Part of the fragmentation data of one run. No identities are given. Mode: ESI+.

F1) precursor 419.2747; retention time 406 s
98.982:20 106.082:25 107.084:28 123.119:24 135.009:19 135.109:23 151.135:21 152.078:21 161.122:28 162.127:28 176.148:23 179.007:20 184.072:39 185.067:27 189.173:28 199.155:34 203.048:21 217.062:23 218.203:21 221.185:22 233.088:29 241.157:21 279.155:21 359.204:23 361.265:20 362.278:50 372.369:23 386.338:20 404.247:20 417.218:26 417.286:120 419.272:999

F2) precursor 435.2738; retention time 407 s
95.095:51 100.998:39 134.108:39 135.094:42 135.114:39 138.095:38 145.103:39 175.145:47 184.073:48 197.097:56 197.989:36 205.125:69 215.178:51 264.239:47 270.252:37 305.199:36 319.155:42 346.238:88 347.259:53 349.289:37 374.237:56 376.206:52 376.245:123 376.270:126 377.237:67 379.282:37 388.251:83 389.249:62 390.219:46 419.287:43 432.325:43 432.373:63 433.299:222 433.353:89 433.431:41 435.280:999

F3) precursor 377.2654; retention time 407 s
184.072:65 293.195:62 294.191:49 294.220:78 299.166:45 309.209:53 316.296:55 330.232:59 344.287:51 345.288:71 346.205:48 375.222:75 375.281:311 377.266:999

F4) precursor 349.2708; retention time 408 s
97.068:44 105.071:41 121.102:49 135.054:50 153.128:44 173.138:41 176.137:41 190.123:47 195.065:43 223.092:55 289.207:64 289.269:41 302.260:41 304.135:41 309.243:41 330.238:101 346.337:175 347.135:42 347.229:53 347.266:67 347.347:999 349.271:376

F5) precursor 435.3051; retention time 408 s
109.102:175 127.029:175 161.100:175 167.064:172 171.119:192 173.097:177 174.976:311 181.083:177 181.156:185 184.081:597 197.127:172 203.128:172 215.138:223 217.134:169 231.207:205 239.120:182 259.146:177 266.148:175 279.146:169 291.198:220 339.293:175 346.254:212 346.976:175 358.220:169 369.359:169 376.250:564 376.298:195 388.232:248 388.264:288 432.399:346 433.272:741 433.305:999 433.387:200

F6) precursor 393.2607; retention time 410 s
108.048:69 131.090:61 133.067:61 161.129:50 169.119:59 175.100:52 184.064:111 187.160:52 203.012:63 209.120:57 223.101:58 228.058:51 265.176:52 295.223:60 321.231:60 330.312:98 331.269:54 334.234:68 335.236:67 360.315:57 362.240:55 391.238:103 391.283:192 393.261:999

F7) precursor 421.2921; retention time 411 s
96.086:31 109.095:26 120.097:25 145.103:28 155.143:27 169.040:32 177.165:33 178.090:26 184.076:115 197.043:30 223.121:27 293.195:52 294.212:34 299.256:30 307.217:45 308.224:36 321.135:54 353.222:26 362.275:51 419.164:40 419.271:519 421.290:999

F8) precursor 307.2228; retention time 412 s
95.087:93 109.096:67 121.088:66 126.072:60 151.088:81 163.049:53 165.128:52 179.040:53 208.212:56 285.186:67 295.132:57 303.191:151 305.202:66 307.224:999

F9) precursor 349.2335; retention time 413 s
111.038:49 118.068:68 147.118:77 186.163:55 200.055:59 245.153:51 285.175:77 287.282:58 289.175:62 289.279:50 303.184:83 304.193:82 304.233:87 346.338:255 347.222:54 347.263:101 347.347:666 349.231:999

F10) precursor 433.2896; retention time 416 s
95.089:10 105.069:14 111.079:14 121.097:13 133.091:11 135.119:19 166.960:10 167.069:12 175.159:14 181.090:10 183.067:16 184.073:29 204.183:11 209.081:11 213.161:11 232.102:12 247.089:21 273.152:11 279.203:11 289.260:13 293.214:18 302.161:11 370.348:13 372.254:11 372.375:14 373.284:11 390.274:19 401.350:11 402.329:11 414.374:12 414.413:15 416.307:11 430.403:16 431.304:29 431.371:19 433.292:999

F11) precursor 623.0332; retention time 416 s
184.076:40 269.942:54 287.949:41 289.947:82 290.933:48 307.222:79 309.240:86 329.958:41 331.955:142 333.949:55 335.254:171 336.260:40 349.956:41 351.957:90 353.957:55 373.965:48 391.969:49 393.973:246 395.968:68 413.977:116 415.970:150 455.987:218 457.982:69 475.995:302 477.988:395 478.986:51 540.005:999 541.009:127 558.016:351 623.032:951

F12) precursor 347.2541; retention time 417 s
132.095:55 145.090:65 287.109:50 288.218:49 308.228:53 347.250:999

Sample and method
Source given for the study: animalia
Acquired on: maXis
Preparation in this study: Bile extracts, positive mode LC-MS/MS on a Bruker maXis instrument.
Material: bile
Method: positive mode LC-MS/MS, maXis
Data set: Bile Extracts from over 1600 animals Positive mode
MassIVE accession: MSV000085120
